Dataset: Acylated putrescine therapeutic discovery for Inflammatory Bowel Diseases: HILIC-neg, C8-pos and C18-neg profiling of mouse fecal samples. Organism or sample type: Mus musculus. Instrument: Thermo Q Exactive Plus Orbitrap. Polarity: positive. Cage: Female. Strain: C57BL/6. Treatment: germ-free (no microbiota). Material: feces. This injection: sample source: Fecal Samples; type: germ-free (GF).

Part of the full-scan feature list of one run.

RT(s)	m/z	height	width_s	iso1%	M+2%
507	680.502	2.9e5	8	-	-
507	430.376	2.6e5	5	-	-
507	771.572	2.4e5	3	-	-
507	621.714	1.0e6	6	-	-
507	621.965	6.8e5	7	41	-
507	837.617	4.8e5	6	83	-
507	774.912	4.3e5	7	-	-
507	518.456	3.5e5	4	36	-
507	696.650	6.7e5	3	55	-
507	666.639	6.0e5	4	57	-
507	810.732	3.1e5	5	74	-
507	823.610	3.0e5	4	-	-
507	669.746	2.5e5	7	-	-
508	511.354	1.3e6	4	36	-
508	759.233	1.3e6	8	52	-
508	573.933	1.1e6	5	19	-
508	708.462	8.5e5	4	51	-
508	967.771	5.6e5	2	62	19
508	633.222	4.6e5	4	-	-
508	721.556	4.4e5	5	-	-
508	702.013	2.3e5	4	-	-
508	546.488	7.7e5	5	43	-
508	680.251	5.4e5	3	-	-
508	622.216	4.6e5	5	-	-
508	611.210	3.8e5	9	-	-
508	871.974	2.3e5	3	-	-
508	574.686	5.1e5	4	-	-
508	808.605	4.6e5	3	-	-
508	584.940	5.4e5	7	-	-
508	770.568	4.1e5	6	-	-
508	680.001	4.1e5	5	-	-
508	838.285	2.8e5	6	-	-
509	658.238	5.8e5	7	81	-
509	823.276	5.1e5	7	-	-
509	621.463	6.9e5	6	-	-
509	886.314	2.6e5	5	-	-
509	574.185	1.1e6	9	11	-
509	574.436	8.5e5	8	-	-
509	764.522	3.8e5	3	42	-
509	828.551	3.1e5	5	-	-
509	669.245	4.5e5	7	-	-
510	599.953	7.6e5	7	-	-
510	808.266	5.5e5	9	24	-
510	871.305	2.5e5	4	-	-
510	808.934	3.2e5	5	-	-
510	611.407	2.6e5	3	44	-
510	515.412	1.3e6	5	34	-
510	668.994	3.1e5	8	116	-
510	512.503	2.9e5	4	-	-
511	848.538	1.0e6	3	-	-
511	657.988	4.7e5	6	104	-
511	610.708	7.5e5	9	-	-
511	610.457	6.4e5	8	97	-
511	395.367	4.0e5	7	34	-
511	856.963	3.2e5	7	-	-
511	762.581	2.8e5	5	23	-
511	759.501	2.7e5	3	-	-
511	865.527	2.7e5	3	-	-
511	759.644	2.4e5	4	-	-
511	781.053	2.4e5	2	-	-
511	599.450	5.7e5	6	-	-
511	713.654	2.3e5	3	50	-
512	716.522	1.2e6	3	42	-
512	871.639	2.6e5	7	-	-
512	793.255	5.0e5	8	131	-
512	807.931	5.0e5	6	-	-
512	694.761	2.5e5	7	-	-
512	794.259	2.3e5	10	-	-
512	563.520	5.4e5	4	-	-
512	849.541	5.0e5	3	29	-
512	444.380	4.0e5	40	24	-
513	778.915	1.0e6	9	-	-
513	599.702	6.5e5	8	-	-
513	647.232	6.2e5	7	52	-
513	646.981	4.8e5	5	100	-
513	764.558	3.3e5	4	-	-
513	872.539	3.2e5	3	54	27
513	740.521	6.2e5	3	53	-
513	779.585	4.2e5	8	-	-
513	793.925	5.3e5	8	-	-
513	589.197	4.0e5	8	-	-
513	779.919	2.2e5	6	-	-
514	564.536	2.5e5	3	50	-
514	586.438	7.8e5	3	43	-
514	728.619	7.0e5	4	56	15
514	615.498	5.1e5	4	-	-
514	733.576	3.3e5	3	-	-
514	841.954	2.6e5	5	84	-
514	600.203	3.7e5	5	-	-
514	683.755	3.0e5	7	-	-
514	842.624	2.7e5	7	-	-
515	778.581	8.6e5	8	-	-
515	588.444	8.1e5	7	89	-
515	636.476	6.3e5	6	-	-
515	636.225	6.2e5	6	42	-
515	560.501	5.8e5	4	-	-
515	653.453	5.6e5	4	44	17
515	646.540	4.0e5	4	47	-
515	842.289	3.6e5	6	-	-
515	594.509	3.1e5	3	41	-
